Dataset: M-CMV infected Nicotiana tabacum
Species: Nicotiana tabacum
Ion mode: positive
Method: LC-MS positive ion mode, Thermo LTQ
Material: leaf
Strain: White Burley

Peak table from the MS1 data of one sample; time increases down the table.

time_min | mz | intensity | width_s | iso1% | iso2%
0.02 | 154.8 | 6.8e5 | 2 | - | -
0.02 | 136.9 | 4.1e5 | 2 | - | -
0.02 | 182.8 | 1.8e5 | 2 | - | -
0.02 | 168.8 | 1.6e5 | 2 | - | -
0.02 | 165.0 | 1.4e5 | 2 | - | -
0.54 | 140.8 | 8.9e4 | 5 | - | -
0.55 | 180.2 | 2.9e5 | 5 | - | -
0.55 | 234.1 | 2.9e5 | 6 | - | -
0.55 | 198.8 | 8.5e4 | 6 | - | -
0.56 | 136.8 | 1.6e6 | 5 | - | -
0.56 | 146.2 | 1.1e6 | 5 | 14 | -
0.56 | 152.9 | 1.0e6 | 5 | 6 | 6
0.56 | 234.6 | 9.1e5 | 5 | 20 | 16
0.56 | 156.7 | 4.7e5 | 5 | - | -
0.56 | 250.0 | 2.5e5 | 3 | - | -
0.56 | 212.6 | 1.2e5 | 4 | - | -
0.56 | 348.4 | 9.2e4 | 6 | - | -
0.56 | 138.8 | 4.7e6 | 5 | 2 | -
0.56 | 150.9 | 3.1e6 | 5 | - | -
0.56 | 218.8 | 8.2e5 | 5 | - | -
0.56 | 194.8 | 8.1e5 | 5 | - | -
0.56 | 164.8 | 7.9e5 | 5 | - | -
0.56 | 119.0 | 3.2e5 | 5 | - | -
0.56 | 220.9 | 3.1e5 | 5 | 27 | 20
0.56 | 178.9 | 2.8e5 | 5 | - | -
0.56 | 133.0 | 2.7e5 | 6 | - | -
0.56 | 232.9 | 2.7e5 | 5 | - | -
0.56 | 135.0 | 2.0e5 | 5 | - | -
0.56 | 262.8 | 1.5e5 | 5 | - | -
0.56 | 120.2 | 1.2e5 | 6 | - | -
0.56 | 246.9 | 1.0e5 | 5 | - | -
0.56 | 142.9 | 9.4e4 | 6 | - | -
0.56 | 176.9 | 8.6e4 | 5 | - | -
0.57 | 122.9 | 6.6e6 | 5 | 14 | 14
0.57 | 166.7 | 5.5e6 | 5 | 3 | -
0.57 | 180.7 | 9.4e5 | 4 | - | -
0.57 | 105.0 | 7.3e5 | 5 | 15 | 19
0.57 | 120.9 | 7.0e5 | 5 | - | -
0.57 | 234.8 | 5.8e5 | 6 | - | -
0.57 | 148.9 | 5.7e5 | 4 | - | -
